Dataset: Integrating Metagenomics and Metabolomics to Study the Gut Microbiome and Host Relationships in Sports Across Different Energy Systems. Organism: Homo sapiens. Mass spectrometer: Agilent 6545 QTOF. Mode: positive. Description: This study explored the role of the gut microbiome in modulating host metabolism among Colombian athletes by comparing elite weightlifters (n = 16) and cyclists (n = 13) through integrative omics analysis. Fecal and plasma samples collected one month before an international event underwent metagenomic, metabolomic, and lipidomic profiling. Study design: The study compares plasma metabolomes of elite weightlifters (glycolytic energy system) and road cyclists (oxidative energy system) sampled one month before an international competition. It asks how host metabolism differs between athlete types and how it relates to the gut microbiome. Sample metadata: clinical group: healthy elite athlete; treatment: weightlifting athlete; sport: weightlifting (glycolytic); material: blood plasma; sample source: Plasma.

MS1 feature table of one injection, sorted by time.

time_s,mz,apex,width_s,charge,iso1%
461,412.285,8.0e3,4,-,-
461,466.317,7.2e3,4,-,-
461,430.296,5.2e3,4,1,36
461,448.307,3.0e3,4,-,-
461,488.298,1.9e3,4,-,-
461,432.311,1.5e3,11,-,-
461,1047.501,1.4e3,7,-,-
462,414.300,2.3e3,6,-,-
462,106.942,1.6e3,16,-,-
462,266.248,1.5e3,5,-,-
462,210.186,1.3e3,5,-,-
463,626.353,2.8e3,4,1,26
464,1047.616,1.7e3,9,-,-
464,1047.838,1.5e3,8,-,-
465,464.283,3.0e3,4,-,-
465,89.940,2.1e3,8,-,-
466,273.223,2.3e3,3,-,-
466,255.212,1.5e3,7,-,-
466,87.924,1.3e3,19,-,-
468,177.127,4.6e3,4,-,-
468,149.023,2.0e3,6,-,-
469,585.271,4.9e3,5,1,37
470,328.249,4.5e3,7,1,24
471,249.037,4.3e3,3,-,-
472,342.030,6.0e3,4,-,-
472,198.185,4.4e3,4,-,-
472,344.027,3.6e3,4,-,-
472,282.009,3.1e3,4,1,19
472,310.003,3.0e3,4,-,-
472,248.028,2.9e3,4,-,-
472,343.018,1.7e3,4,-,-
472,317.288,1.4e3,3,-,-
473,275.201,4.4e3,5,1,22
473,233.190,3.5e3,5,-,-
473,360.273,1.6e3,5,-,-
474,249.222,2.6e3,8,-,-
475,215.050,1.7e3,5,-,-
475,222.113,1.5e3,10,-,-
475,97.008,1.4e3,17,-,-
477,121.064,2.2e3,111,-,-
477,102.948,1.5e3,8,-,-
479,281.051,3.8e3,3,-,-
479,512.335,3.5e3,4,-,-
479,318.078,3.4e3,6,-,-
479,147.080,2.2e3,5,-,-
479,261.079,1.8e3,5,-,-
479,133.101,1.2e3,12,-,-
480,334.123,3.8e3,5,1,28
480,295.063,2.9e3,4,-,-
480,205.123,2.2e3,6,-,-
480,163.113,1.3e3,7,-,-
481,77.039,2.5e3,5,-,-
481,193.159,1.7e3,6,-,-
481,177.127,1.4e3,7,-,-
481,107.086,1.4e3,8,-,-
482,223.133,6.8e3,4,-,-
482,70.942,1.9e3,22,-,-
484,109.101,3.4e3,12,-,-
484,228.196,1.3e3,12,-,-
485,95.086,1.8e3,16,-,-
485,211.169,1.7e3,13,-,-
486,250.178,4.5e3,11,-,-
488,231.044,4.5e3,7,-,-
488,230.037,4.3e3,6,-,-
488,233.041,1.9e3,4,-,-
488,123.117,1.8e3,12,-,-
488,617.261,1.4e3,5,-,-
489,262.045,7.1e3,5,-,-
489,344.027,6.4e3,4,-,-
489,246.032,3.4e3,4,-,-
489,298.020,3.0e3,4,-,-
489,307.060,1.5e3,5,-,-
489,324.020,1.5e3,4,-,-
489,122.054,1.4e3,15,-,-
489,346.025,1.3e3,4,-,-
489,737.614,1.2e3,5,-,-
490,296.024,2.4e3,5,-,-
490,195.102,1.5e3,5,-,-
491,279.093,7.0e3,5,1,23
491,225.043,4.9e3,7,-,-
491,223.063,3.0e3,6,-,-
491,207.032,2.1e3,7,-,-
492,599.287,2.1e3,4,-,-
493,77.039,4.3e3,7,-,-
493,262.217,1.7e3,6,-,-
494,340.248,2.0e3,4,-,-
495,330.265,4.1e3,4,-,-
495,281.051,1.2e3,4,-,-
497,225.196,2.2e3,5,-,-
497,346.009,1.2e3,26,-,-
497,601.265,1.4e3,4,-,-
498,225.148,1.2e3,5,-,-
499,416.316,8.0e3,5,1,26
500,448.307,5.3e3,5,1,43
501,599.250,1.3e3,8,-,-
501,718.278,1.3e3,9,-,-
502,260.168,1.3e3,9,-,-
502,102.055,1.2e3,18,-,-
504,117.935,1.4e3,11,-,-
505,249.222,3.3e3,13,-,-
505,105.070,1.6e3,9,-,-
506,273.110,3.1e3,5,-,-
506,289.077,2.2e3,4,-,-
506,233.118,2.0e3,5,-,-
506,149.060,1.3e3,9,-,-
507,305.047,2.9e3,5,-,-
507,321.091,2.0e3,4,-,-
507,644.399,1.3e3,5,-,-
507,121.101,1.2e3,6,-,-
511,981.617,4.5e3,7,3,105
511,288.337,2.2e3,10,-,-
511,1079.307,1.3e3,5,-,-
512,981.726,6.1e3,6,-,-
512,342.265,5.3e3,5,1,35
512,981.503,4.4e3,6,3,108
512,982.061,3.4e3,6,-,-
512,365.278,3.4e3,4,-,-
512,357.280,2.2e3,11,-,-
512,883.757,1.6e3,6,-,-
512,883.558,1.4e3,4,-,-
513,230.249,1.3e3,4,-,-
513,1079.686,1.2e3,6,-,-
514,985.945,8.7e3,8,3,112
514,986.392,8.7e3,7,-,-
514,986.503,6.3e3,8,-,-
514,887.655,2.8e3,6,-,-
514,887.452,2.5e3,11,-,-
514,887.553,2.4e3,11,-,-
514,883.856,1.5e3,8,-,-
515,1093.683,8.3e3,9,-,-
515,971.715,3.9e3,10,3,142
515,986.724,2.4e3,9,-,-
515,1093.488,2.3e3,8,-,-
515,887.853,2.3e3,11,-,-
515,887.755,2.0e3,7,-,-
515,986.454,1.9e3,5,-,-
515,986.559,1.7e3,8,-,-
515,1093.869,1.4e3,5,-,-
515,992.161,1.3e3,13,-,-
515,887.954,1.3e3,11,-,-
515,986.666,1.2e3,6,-,-
515,874.847,1.2e3,9,-,-
516,1092.929,7.8e3,10,2,153
516,971.828,6.2e3,7,-,-
516,1093.808,6.1e3,6,-,-
516,972.164,4.7e3,7,-,-
516,1093.238,2.5e3,8,2,79
516,1080.799,2.1e3,12,-,-
516,1080.549,2.0e3,12,2,76
516,971.986,1.7e3,10,-,-
516,1096.302,1.6e3,14,-,-
516,1079.424,1.4e3,13,-,-
516,985.995,1.4e3,9,-,-
516,983.609,1.3e3,5,-,-
517,985.832,5.7e3,10,1,43
517,980.226,5.6e3,4,-,-
517,881.652,4.4e3,9,-,-
517,982.165,3.9e3,12,-,-
517,882.353,3.8e3,8,-,-
517,971.608,3.3e3,10,3,238
517,882.452,3.2e3,8,-,-
517,1089.306,3.1e3,11,-,-
517,980.443,2.9e3,8,-,-
517,702.342,2.4e3,8,-,-
517,881.552,2.0e3,6,-,-
517,882.552,1.9e3,8,-,-
517,1080.423,1.8e3,13,2,82
517,982.828,1.7e3,7,1,85
517,977.725,1.7e3,10,-,-
517,972.501,1.7e3,11,-,-
517,977.832,1.5e3,10,-,-
518,882.153,8.0e3,7,-,-
518,81.938,4.4e3,39,-,-
518,416.215,4.1e3,7,1,19
518,1089.179,3.2e3,10,2,70
518,1000.391,2.9e3,9,-,-
518,985.606,2.8e3,9,-,-
518,982.386,2.7e3,9,-,-
518,982.278,2.7e3,10,3,90
518,386.291,2.5e3,4,-,-
518,1080.676,2.4e3,8,-,-
518,984.386,2.4e3,5,1,62
518,288.156,2.3e3,8,-,-
518,1050.288,2.2e3,12,-,-
518,984.008,2.1e3,8,2,74
518,1014.523,2.1e3,9,-,-
518,471.271,2.0e3,7,-,-
518,887.348,2.0e3,7,-,-
518,1014.395,1.8e3,10,-,-
518,979.274,1.8e3,10,-,-
518,1088.555,1.7e3,13,2,202
518,1014.267,1.7e3,9,-,-
518,1000.289,1.7e3,8,-,-
518,1014.648,1.7e3,8,-,-
518,984.130,1.6e3,8,2,90
518,248.124,1.6e3,6,-,-
518,1021.771,1.6e3,8,-,-
518,968.154,1.6e3,8,3,103
518,984.165,1.5e3,13,3,108
518,1063.544,1.4e3,13,-,-
518,1070.917,1.3e3,11,-,-
518,887.250,1.3e3,7,-,-
518,977.940,1.3e3,4,-,-
518,1050.790,1.3e3,7,-,-
518,643.792,1.2e3,7,-,-
519,881.853,8.1e3,8,-,-
519,881.754,7.9e3,7,2,65
519,585.271,5.8e3,5,1,35
519,869.146,5.7e3,7,-,-
519,1092.798,5.1e3,8,-,-
519,985.716,4.2e3,10,-,-
519,869.046,4.2e3,8,-,-
519,1088.928,3.5e3,7,2,94
519,1050.161,3.4e3,7,-,-
519,1000.139,3.0e3,4,-,-
519,1000.262,2.8e3,8,-,-
519,1092.545,2.3e3,13,-,-
519,965.050,2.0e3,7,-,-
519,1050.540,2.0e3,9,-,-
519,984.264,1.9e3,7,-,-
519,963.828,1.7e3,7,-,-
519,1089.817,1.6e3,10,-,-
519,982.728,1.5e3,6,1,92
519,1048.033,1.4e3,10,-,-
519,966.214,1.4e3,6,-,-
519,968.263,1.4e3,10,3,125
519,80.940,1.4e3,17,-,-
519,1083.680,1.3e3,12,2,122
520,980.113,6.6e3,11,-,-
520,966.164,6.5e3,8,-,-
520,633.255,6.3e3,4,-,-
520,965.161,5.2e3,11,-,-
520,868.948,4.5e3,6,2,63
520,965.550,4.3e3,7,-,-
520,1092.671,3.9e3,7,-,-
520,1085.556,3.7e3,10,-,-
520,965.435,3.4e3,10,3,129
520,971.490,2.4e3,12,-,-
520,1083.804,2.4e3,6,-,-
520,868.843,2.4e3,7,2,156
520,981.392,2.1e3,18,-,-
520,954.044,2.0e3,10,3,264
520,1000.272,1.8e3,8,-,-
520,1071.045,1.6e3,9,-,-
520,1095.918,1.5e3,7,-,-
520,1050.660,1.4e3,13,-,-
520,1096.172,1.4e3,13,-,-
521,1073.170,4.8e3,8,2,201
521,980.337,2.9e3,8,-,-
521,965.992,2.7e3,9,-,-
521,1000.510,2.7e3,7,-,-
521,1088.678,2.7e3,10,1,43
521,971.745,2.2e3,9,-,-
521,984.252,2.2e3,6,-,-
521,968.050,1.6e3,9,-,-
521,1073.606,1.6e3,7,-,-
521,1080.291,1.5e3,11,-,-
521,971.371,1.4e3,11,-,-
521,981.169,1.4e3,12,-,-
521,1000.609,1.3e3,11,-,-
522,1073.298,7.4e3,9,2,122
522,1086.607,5.8e3,12,-,-
522,1086.739,4.7e3,10,-,-
522,869.248,4.4e3,9,-,-
522,289.312,3.7e3,5,-,-
522,954.156,3.6e3,8,3,93
522,106.086,3.2e3,6,-,-
522,431.277,2.9e3,4,-,-
522,1088.800,2.6e3,9,-,-
522,1050.033,2.2e3,8,-,-
522,869.549,2.1e3,7,-,-
522,971.262,1.4e3,8,-,-
522,538.351,1.4e3,7,-,-
523,355.264,5.3e3,4,-,-
523,954.269,4.0e3,8,3,91
523,373.274,3.6e3,4,-,-
523,982.500,1.9e3,12,-,-
523,426.322,1.8e3,4,-,-
523,1088.435,1.5e3,11,-,-
523,67.998,1.4e3,16,-,-
524,342.264,6.5e3,4,-,-
524,1073.924,5.6e3,8,-,-
524,1074.050,4.0e3,8,-,-
524,982.604,2.1e3,6,-,-
524,1089.045,1.9e3,5,-,-
524,972.121,1.2e3,7,-,-
525,1073.049,2.8e3,9,-,-
525,244.264,1.8e3,6,-,-
525,868.846,1.5e3,6,-,-
525,1088.310,1.5e3,26,-,-
525,87.924,1.4e3,28,-,-
526,966.500,4.2e3,11,-,-
526,1088.068,2.2e3,17,-,-
527,1087.252,3.0e3,10,2,88
527,1086.993,2.6e3,14,2,116
527,967.386,1.3e3,9,-,-
528,966.612,4.2e3,9,-,-
528,1087.369,4.0e3,9,-,-
528,93.034,3.6e3,4,-,-
528,121.040,3.5e3,5,-,-
528,966.948,2.8e3,7,-,-
528,1094.180,2.2e3,11,-,-
528,1090.182,1.4e3,16,-,-
529,1087.813,7.9e3,8,-,-
529,966.836,4.3e3,8,-,-
529,1070.803,4.2e3,7,1,97
529,966.389,3.8e3,12,3,102
529,952.600,1.9e3,10,-,-
529,1089.801,1.3e3,8,-,-
529,1091.924,1.3e3,7,-,-
529,1090.060,1.2e3,14,2,94
530,1070.928,5.1e3,11,1,54
530,1071.354,2.3e3,14,3,269
530,967.053,2.1e3,9,-,-
530,149.058,2.0e3,10,-,-
530,200.238,1.7e3,6,-,-
530,1087.869,1.7e3,9,-,-
530,222.112,1.5e3,13,-,-
530,1091.803,1.2e3,8,-,-
531,456.332,2.9e3,3,-,-
531,952.159,2.3e3,13,3,91
531,302.215,1.7e3,4,-,-
531,1094.167,1.6e3,10,-,-
531,1077.917,1.5e3,9,-,-
532,472.303,6.5e3,4,1,30
532,1093.561,2.4e3,6,-,-
532,1058.422,2.4e3,7,2,85
532,952.274,2.2e3,10,-,-
532,109.101,2.0e3,10,-,-
532,207.174,1.9e3,5,-,-
532,1071.740,1.2e3,11,-,-
533,342.265,7.5e3,4,-,-
533,1058.794,1.9e3,9,-,-
533,1071.486,1.7e3,10,-,-
533,84.937,1.6e3,6,-,-
533,1093.796,1.6e3,10,-,-
533,358.229,1.5e3,4,-,-
533,1058.548,1.2e3,13,2,86
533,201.162,1.2e3,7,-,-
534,77.039,2.0e3,27,-,-
535,1082.935,1.8e3,12,-,-
536,235.005,3.4e3,6,-,-
536,270.280,3.3e3,6,-,-
536,102.092,1.6e3,13,-,-
536,332.298,1.2e3,4,-,-
537,332.316,3.8e3,4,-,-
537,1083.064,3.2e3,6,-,-
537,209.154,2.8e3,4,-,-
537,1058.677,1.9e3,8,-,-
537,223.006,1.7e3,5,-,-
537,1067.309,1.6e3,10,-,-
537,1082.687,1.4e3,10,2,157
537,117.935,1.2e3,15,-,-
538,85.945,2.2e3,29,-,-
538,288.254,2.1e3,7,-,-
538,1066.929,1.9e3,10,-,-
538,1082.813,1.8e3,7,2,66
538,1067.054,1.7e3,8,-,-
538,263.081,1.6e3,11,-,-
540,1083.560,1.4e3,9,-,-
541,272.259,2.3e3,4,-,-
542,595.349,2.2e3,8,1,45
542,1073.433,1.3e3,6,-,-
543,214.253,3.9e3,7,1,17
543,72.946,1.7e3,81,-,-
543,1066.806,1.5e3,13,-,-
543,412.307,1.4e3,6,-,-
543,165.054,1.3e3,26,-,-
546,619.346,2.1e3,4,-,-
546,305.186,1.7e3,9,-,-
547,450.322,5.9e3,3,-,-
547,432.311,5.7e3,4,-,-
547,180.102,5.5e3,6,-,-
547,286.274,3.1e3,8,-,-
547,268.264,1.9e3,7,-,-
547,119.087,1.3e3,46,-,-
548,106.943,1.7e3,15,-,-
548,288.158,1.3e3,5,-,-
549,356.280,3.4e3,5,1,24
549,616.176,1.4e3,7,-,-
551,106.086,4.5e3,4,-,-
551,332.297,2.2e3,4,-,-
553,388.306,2.8e3,6,-,-
554,262.253,7.5e3,5,1,20
554,378.242,4.9e3,4,-,-
554,251.128,2.7e3,4,-,-
554,153.055,2.0e3,4,-,-
554,77.039,1.9e3,8,-,-
555,201.055,5.7e3,4,-,-
555,112.100,1.2e3,4,-,-
556,135.044,4.5e3,29,-,-
556,237.113,3.4e3,4,-,-
556,255.123,2.6e3,5,-,-
556,333.167,2.5e3,4,-,-
556,311.186,2.2e3,4,-,-
556,115.054,1.7e3,4,-,-
557,163.111,1.5e3,4,-,-
557,350.987,1.3e3,6,-,-
557,250.999,1.2e3,7,-,-
558,304.285,4.4e3,5,1,21
